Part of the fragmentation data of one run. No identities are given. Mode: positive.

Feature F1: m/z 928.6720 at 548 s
mz: 117.0893; ab: 28
mz: 173.1533; ab: 100
mz: 175.1319; ab: 40
mz: 186.1222; ab: 28
mz: 233.1756; ab: 89
mz: 289.2417; ab: 25
mz: 563.3803; ab: 25
mz: 679.4612; ab: 26
mz: 853.5662; ab: 28
mz: 912.6272; ab: 25

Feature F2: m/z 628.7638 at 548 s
mz: 99.0784; ab: 12
mz: 167.9620; ab: 10
mz: 175.1340; ab: 13
mz: 331.1924; ab: 11
mz: 371.2399; ab: 10
mz: 380.2434; ab: 11
mz: 447.2962; ab: 13
mz: 563.3709; ab: 9
mz: 621.4218; ab: 17
mz: 628.7621; ab: 100

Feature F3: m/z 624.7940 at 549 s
mz: 117.0906; ab: 9
mz: 173.1547; ab: 6
mz: 389.2513; ab: 5
mz: 393.9727; ab: 6
mz: 395.9622; ab: 4
mz: 447.2947; ab: 7
mz: 540.0051; ab: 21
mz: 541.0062; ab: 4
mz: 622.0284; ab: 100
mz: 623.0300; ab: 22

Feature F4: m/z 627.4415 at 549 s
mz: 117.0925; ab: 75
mz: 173.1564; ab: 38
mz: 175.1333; ab: 47
mz: 184.8887; ab: 36
mz: 233.1767; ab: 34
mz: 389.2523; ab: 49
mz: 447.2978; ab: 100
mz: 448.2934; ab: 39
mz: 505.3306; ab: 42
mz: 621.4167; ab: 59

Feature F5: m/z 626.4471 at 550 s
mz: 115.1141; ab: 43
mz: 117.0903; ab: 100
mz: 173.1548; ab: 58
mz: 175.1350; ab: 50
mz: 233.1717; ab: 46
mz: 313.2005; ab: 50
mz: 409.2687; ab: 69
mz: 447.2952; ab: 46
mz: 496.8260; ab: 39
mz: 623.0294; ab: 60

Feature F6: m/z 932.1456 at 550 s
mz: 117.0905; ab: 23
mz: 173.1536; ab: 26
mz: 233.1745; ab: 19
mz: 447.2915; ab: 14
mz: 621.4166; ab: 15
mz: 622.4213; ab: 22
mz: 737.5022; ab: 20
mz: 738.5014; ab: 14
mz: 795.5330; ab: 16
mz: 932.1454; ab: 100

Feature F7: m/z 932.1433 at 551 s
mz: 173.1543; ab: 12
mz: 175.1342; ab: 14
mz: 371.2393; ab: 10
mz: 389.2516; ab: 17
mz: 448.2963; ab: 13
mz: 679.4598; ab: 10
mz: 738.5048; ab: 12
mz: 795.5398; ab: 12
mz: 853.5847; ab: 15
mz: 932.1483; ab: 100

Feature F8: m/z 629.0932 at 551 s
mz: 313.1993; ab: 12
mz: 371.2404; ab: 13
mz: 389.2501; ab: 22
mz: 429.2768; ab: 16
mz: 438.2894; ab: 14
mz: 447.2973; ab: 28
mz: 505.3328; ab: 14
mz: 563.3834; ab: 13
mz: 621.4230; ab: 27
mz: 629.0931; ab: 100

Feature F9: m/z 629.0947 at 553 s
mz: 117.0913; ab: 20
mz: 313.1972; ab: 21
mz: 389.2511; ab: 30
mz: 447.2924; ab: 42
mz: 467.3067; ab: 16
mz: 505.3385; ab: 30
mz: 506.3439; ab: 15
mz: 563.3745; ab: 23
mz: 621.4243; ab: 24
mz: 629.0933; ab: 100

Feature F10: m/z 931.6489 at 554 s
mz: 117.0932; ab: 14
mz: 173.1552; ab: 15
mz: 214.1561; ab: 14
mz: 231.1931; ab: 11
mz: 233.1795; ab: 10
mz: 389.2512; ab: 13
mz: 447.2961; ab: 10
mz: 505.3333; ab: 13
mz: 563.3712; ab: 11
mz: 931.6474; ab: 100

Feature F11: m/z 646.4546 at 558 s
mz: 175.1310; ab: 88
mz: 295.8894; ab: 56
mz: 313.1989; ab: 68
mz: 371.2419; ab: 63
mz: 380.2506; ab: 86
mz: 389.2492; ab: 65
mz: 438.2885; ab: 86
mz: 496.3262; ab: 69
mz: 505.3314; ab: 100
mz: 643.5020; ab: 60

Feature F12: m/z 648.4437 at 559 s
mz: 117.0919; ab: 18
mz: 175.1298; ab: 19
mz: 233.1725; ab: 14
mz: 295.8973; ab: 13
mz: 389.2515; ab: 13
mz: 429.7917; ab: 14
mz: 447.2894; ab: 15
mz: 487.3233; ab: 10
mz: 628.4326; ab: 14
mz: 648.4418; ab: 100

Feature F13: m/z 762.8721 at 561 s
mz: 117.0923; ab: 45
mz: 233.1765; ab: 54
mz: 389.2542; ab: 60
mz: 409.2625; ab: 50
mz: 467.3140; ab: 53
mz: 505.3373; ab: 64
mz: 525.3458; ab: 46
mz: 583.3910; ab: 53
mz: 679.4648; ab: 65
mz: 760.8572; ab: 100

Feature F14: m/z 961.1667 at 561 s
mz: 117.0912; ab: 26
mz: 175.1331; ab: 24
mz: 176.1323; ab: 16
mz: 233.1785; ab: 24
mz: 503.3182; ab: 11
mz: 563.3783; ab: 19
mz: 621.4188; ab: 23
mz: 679.4600; ab: 16
mz: 737.4969; ab: 16
mz: 961.1646; ab: 100

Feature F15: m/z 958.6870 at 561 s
mz: 157.1240; ab: 64
mz: 175.1320; ab: 75
mz: 233.0269; ab: 46
mz: 233.1796; ab: 100
mz: 291.2177; ab: 50
mz: 679.4495; ab: 70
mz: 795.5404; ab: 67
mz: 853.5801; ab: 76
mz: 911.6274; ab: 50
mz: 958.6874; ab: 53

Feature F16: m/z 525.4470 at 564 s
mz: 191.0177; ab: 3
mz: 197.0677; ab: 2
mz: 227.2023; ab: 2
mz: 233.1208; ab: 2
mz: 282.9433; ab: 2
mz: 365.1986; ab: 2
mz: 522.5998; ab: 4
mz: 523.4282; ab: 13
mz: 523.6000; ab: 4
mz: 525.4474; ab: 100

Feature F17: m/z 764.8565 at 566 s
mz: 175.1317; ab: 33
mz: 409.2664; ab: 31
mz: 429.7845; ab: 23
mz: 447.2940; ab: 46
mz: 525.3417; ab: 31
mz: 525.8571; ab: 21
mz: 554.3775; ab: 28
mz: 737.5002; ab: 23
mz: 761.8591; ab: 21
mz: 764.8557; ab: 100

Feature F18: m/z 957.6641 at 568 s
mz: 87.0430; ab: 100
mz: 115.0754; ab: 29
mz: 117.0883; ab: 22
mz: 173.1542; ab: 29
mz: 176.1355; ab: 30
mz: 203.1296; ab: 76
mz: 233.1755; ab: 39
mz: 258.1664; ab: 23
mz: 261.1691; ab: 42
mz: 957.6642; ab: 48

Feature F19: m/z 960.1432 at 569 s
mz: 87.0442; ab: 21
mz: 173.1555; ab: 36
mz: 174.1595; ab: 19
mz: 203.1260; ab: 19
mz: 231.1971; ab: 19
mz: 261.1716; ab: 20
mz: 957.6562; ab: 42
mz: 957.7047; ab: 49
mz: 958.1804; ab: 21
mz: 960.1395; ab: 100

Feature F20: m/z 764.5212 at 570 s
mz: 175.1317; ab: 24
mz: 389.2515; ab: 25
mz: 409.2652; ab: 25
mz: 438.2881; ab: 17
mz: 447.2911; ab: 24
mz: 467.3082; ab: 17
mz: 525.8435; ab: 16
mz: 563.3721; ab: 22
mz: 737.5067; ab: 29
mz: 764.5236; ab: 100

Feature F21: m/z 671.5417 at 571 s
mz: 147.0134; ab: 12
mz: 228.9530; ab: 10
mz: 293.1708; ab: 9
mz: 646.9227; ab: 14
mz: 647.7848; ab: 23
mz: 667.7918; ab: 19
mz: 668.1199; ab: 39
mz: 669.4359; ab: 15
mz: 669.9250; ab: 22
mz: 671.5453; ab: 100

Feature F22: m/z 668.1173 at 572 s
mz: 117.0923; ab: 23
mz: 311.2943; ab: 17
mz: 312.2993; ab: 18
mz: 331.2038; ab: 14
mz: 389.2460; ab: 20
mz: 409.2602; ab: 22
mz: 505.3273; ab: 19
mz: 561.3572; ab: 15
mz: 666.1739; ab: 15
mz: 668.1232; ab: 100

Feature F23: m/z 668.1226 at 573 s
mz: 87.0435; ab: 16
mz: 157.1265; ab: 16
mz: 233.0266; ab: 12
mz: 311.2940; ab: 23
mz: 331.2088; ab: 15
mz: 409.7567; ab: 15
mz: 495.3091; ab: 15
mz: 496.3302; ab: 13
mz: 563.3833; ab: 13
mz: 668.1202; ab: 100

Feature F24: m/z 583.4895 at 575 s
mz: 147.0859; ab: 2
mz: 182.0943; ab: 2
mz: 183.0677; ab: 2
mz: 215.1032; ab: 2
mz: 249.1061; ab: 2
mz: 253.9252; ab: 2
mz: 271.0491; ab: 2
mz: 558.0032; ab: 2
mz: 581.4731; ab: 14
mz: 583.4901; ab: 100

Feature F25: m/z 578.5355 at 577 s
mz: 85.1006; ab: 54
mz: 87.0485; ab: 52
mz: 97.0981; ab: 74
mz: 111.1153; ab: 100
mz: 113.1327; ab: 54
mz: 126.1384; ab: 62
mz: 195.9706; ab: 80
mz: 280.9770; ab: 51
mz: 311.3345; ab: 68
mz: 505.3356; ab: 65

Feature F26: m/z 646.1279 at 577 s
mz: 115.1109; ab: 96
mz: 116.1176; ab: 96
mz: 117.0928; ab: 97
mz: 173.1525; ab: 100
mz: 214.1554; ab: 92
mz: 368.9529; ab: 64
mz: 429.2807; ab: 85
mz: 445.3169; ab: 95
mz: 466.3474; ab: 77
mz: 543.3885; ab: 77

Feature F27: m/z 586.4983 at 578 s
mz: 583.4894; ab: 100
mz: 584.4935; ab: 76
mz: 586.4970; ab: 3

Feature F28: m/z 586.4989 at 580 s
mz: 583.4904; ab: 100
mz: 584.4942; ab: 77
mz: 586.4983; ab: 3

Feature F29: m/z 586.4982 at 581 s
mz: 583.4913; ab: 100
mz: 584.4946; ab: 82
mz: 586.5002; ab: 4

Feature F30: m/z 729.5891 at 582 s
mz: 87.0424; ab: 14
mz: 149.0705; ab: 7
mz: 169.0505; ab: 8
mz: 213.9800; ab: 11
mz: 259.0634; ab: 7
mz: 687.1071; ab: 7
mz: 704.4625; ab: 8
mz: 726.4974; ab: 10
mz: 727.4705; ab: 14
mz: 729.5856; ab: 100

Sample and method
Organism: Homo sapiens
Instrument: maXis
Sample: treatment: immunosuppressant therapy after organ transplant; method: reverse phase C18, ESI positive, maXis Impact HD; time: clinic visit; clinical group: transplant recipients, chronic illness; side: Right; material: axilla skin swab; extract: methanol 100%
Data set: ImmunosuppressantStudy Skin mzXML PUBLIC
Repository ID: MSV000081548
